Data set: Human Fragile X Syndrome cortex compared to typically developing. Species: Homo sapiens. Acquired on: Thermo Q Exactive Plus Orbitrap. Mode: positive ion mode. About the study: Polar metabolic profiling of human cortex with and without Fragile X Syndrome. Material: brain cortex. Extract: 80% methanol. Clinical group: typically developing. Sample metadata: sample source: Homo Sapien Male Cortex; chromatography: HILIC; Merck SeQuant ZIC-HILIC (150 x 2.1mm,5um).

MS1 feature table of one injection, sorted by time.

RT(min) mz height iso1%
5.05 172.169 1.3e5 -
5.05 193.133 1.0e5 -
5.05 105.066 1.0e5 -
5.05 159.149 9.9e4 -
5.08 177.000 3.5e5 -
5.08 159.084 2.0e5 -
5.08 401.250 1.2e5 -
5.08 213.094 9.4e4 -
5.08 82.014 8.9e4 -
5.10 137.028 5.1e5 -
5.10 129.102 4.3e5 -
5.10 295.140 2.2e5 -
5.10 263.168 1.9e5 -
5.10 240.109 1.8e5 -
5.10 200.054 1.3e5 -
5.10 186.076 1.2e5 -
5.10 82.066 8.2e4 -
5.10 89.071 7.7e4 -
5.13 104.107 5.7e5 -
5.13 142.086 1.3e5 -
5.13 172.097 1.1e5 -
5.13 224.114 1.1e5 -
5.13 269.124 1.1e5 -
5.13 111.038 1.0e5 -
5.13 72.045 9.5e4 -
5.15 232.064 4.0e5 -
5.15 205.119 3.5e5 -
5.15 181.009 3.3e5 -
5.15 208.064 2.5e5 -
5.15 102.092 2.4e5 -
5.15 132.095 2.1e5 -
5.15 208.098 1.6e5 -
5.15 178.072 1.3e5 -
5.15 136.038 1.3e5 -
5.17 193.088 3.7e5 -
5.17 210.114 3.0e5 -
5.17 101.041 2.3e5 -
5.17 214.053 2.3e5 -
5.17 204.112 2.0e5 -
5.17 89.079 1.9e5 -
5.17 178.086 1.6e5 -
5.20 94.040 5.1e5 -
5.20 119.086 4.9e5 -
5.20 279.093 3.7e5 -
5.20 252.053 2.0e5 -
5.20 279.101 1.1e5 -
5.22 127.123 1.6e5 -
5.22 243.170 1.5e5 -
5.22 372.186 1.4e5 -
5.24 137.058 4.7e5 -
5.24 120.019 2.9e5 -
5.24 164.037 2.0e5 -
5.24 296.062 1.9e5 -
5.24 120.102 1.2e5 -
5.24 175.079 9.9e4 -
5.27 76.076 5.7e5 -
5.27 192.065 4.7e5 -
5.27 283.140 4.2e5 -
5.27 146.027 2.5e5 -
5.27 137.016 2.0e5 -
5.27 224.038 1.1e5 -
5.29 136.993 3.8e5 -
5.29 275.106 2.3e5 -
5.29 134.060 1.7e5 -
5.29 269.137 1.5e5 -
5.29 131.163 1.3e5 -
5.29 431.091 1.3e5 -
5.29 132.086 1.2e5 -
5.31 132.097 6.0e5 18
5.31 94.065 2.6e5 -
5.31 229.101 2.5e5 -
5.31 159.021 2.4e5 -
5.31 176.005 2.3e5 -
5.31 132.053 9.8e4 -
5.31 284.068 9.2e4 -
5.34 152.071 5.4e5 18
5.34 160.025 4.3e5 -
5.34 133.099 3.3e5 -
5.34 221.092 2.3e5 -
5.34 132.118 2.1e5 -
5.34 86.105 1.3e5 -
5.34 228.117 1.1e5 -
5.34 268.127 9.4e4 -
5.36 85.029 4.6e5 -
5.36 137.099 2.1e5 -
5.36 136.076 1.7e5 -
5.36 87.094 1.7e5 -
5.36 120.045 7.2e4 -
5.39 204.112 4.3e5 -
5.39 150.058 1.8e5 -
5.39 286.238 6.7e4 -
5.41 370.233 2.1e5 -
5.41 159.022 1.7e5 -
5.41 91.029 1.1e5 -
5.43 311.040 1.1e5 -
5.43 193.133 9.9e4 -
5.43 114.128 7.5e4 -
5.43 107.070 6.8e4 -
5.46 85.029 5.3e5 -
5.46 98.097 2.6e5 -
5.46 88.104 7.4e4 -
5.46 143.118 6.9e4 -
5.48 72.081 5.8e5 -
5.48 110.071 2.3e5 -
5.48 204.100 1.1e5 -
5.48 503.413 7.9e4 -
5.50 239.102 1.9e5 -
5.50 377.117 1.6e5 -
5.50 259.103 1.5e5 -
5.50 187.107 1.1e5 -
5.50 121.072 1.0e5 -
5.50 269.124 9.3e4 -
5.50 89.071 7.4e4 -
5.53 145.049 4.0e5 -
5.53 140.126 2.0e5 -
5.53 428.111 9.9e4 -
5.53 116.107 9.1e4 -
5.53 178.035 9.0e4 -
5.53 137.107 8.1e4 -
5.53 110.060 5.6e4 -
5.55 205.120 2.3e5 -
5.55 125.107 9.8e4 -
5.55 112.095 6.3e4 -
5.57 118.099 3.5e5 -
5.57 242.083 2.1e5 -
5.57 286.097 1.1e5 -
5.57 176.066 1.1e5 -
5.57 151.096 1.1e5 -
5.57 124.036 8.2e4 -
5.57 160.097 7.3e4 -
5.57 514.311 6.9e4 -
5.60 427.108 6.4e5 -
5.60 204.113 6.2e5 -
5.60 204.107 1.5e5 -
5.60 150.027 1.3e5 -
5.60 207.130 8.7e4 -
5.60 242.158 8.2e4 -
5.60 95.086 7.6e4 -
5.62 118.129 2.3e5 -
5.62 275.171 1.2e5 -
5.62 146.081 9.5e4 -
5.62 232.069 8.5e4 -
5.62 89.060 7.0e4 -
5.62 74.098 5.9e4 -
5.65 502.409 2.1e5 -
5.65 319.139 1.1e5 -
5.67 210.087 5.2e5 -
5.67 321.202 3.6e5 -
5.67 118.046 2.8e5 -
5.67 200.049 2.2e5 -
5.67 303.191 1.9e5 -
5.67 953.983 1.4e5 -
5.67 118.069 1.3e5 -
5.67 107.070 7.0e4 -
5.69 202.071 3.9e5 -
5.69 118.075 3.9e5 -
5.69 132.097 3.8e5 -
5.69 118.096 3.8e5 -
5.69 166.097 3.5e5 -
5.69 84.081 3.2e5 -
5.69 560.153 3.1e5 -
5.69 308.047 2.3e5 -
5.69 134.081 8.8e4 -
5.69 262.110 8.5e4 -
5.72 257.053 4.8e5 -
5.72 106.087 2.1e5 -
5.72 575.124 1.6e5 -
5.72 279.134 1.2e5 -
5.72 194.022 6.9e4 -
5.74 952.980 5.1e5 -
5.74 132.107 4.2e5 -
5.74 509.160 3.8e5 -
5.74 86.100 3.4e5 -
5.74 239.106 1.8e5 -
5.74 309.041 1.4e5 -
5.74 385.255 1.2e5 -
5.74 173.092 1.1e5 -
5.74 292.048 1.1e5 -
5.74 133.108 1.1e5 -
5.74 213.087 9.5e4 -
5.76 288.191 1.8e5 -
5.76 188.038 1.4e5 -
5.76 185.064 1.3e5 -
5.76 147.076 1.3e5 -
5.76 111.044 1.0e5 -
5.79 273.121 5.5e5 -
5.79 140.068 4.0e5 -
5.79 280.162 1.1e5 -
5.79 443.151 9.4e4 -
5.81 118.095 5.2e5 -
5.81 118.128 4.3e5 -
5.81 134.031 1.9e5 -
5.81 141.066 1.6e5 -
5.81 274.093 1.5e5 -
5.81 474.181 1.2e5 -
5.81 310.059 1.2e5 -
5.81 79.042 9.7e4 -
5.84 270.091 2.7e5 -
5.84 118.104 1.9e5 -
5.84 232.129 1.7e5 -
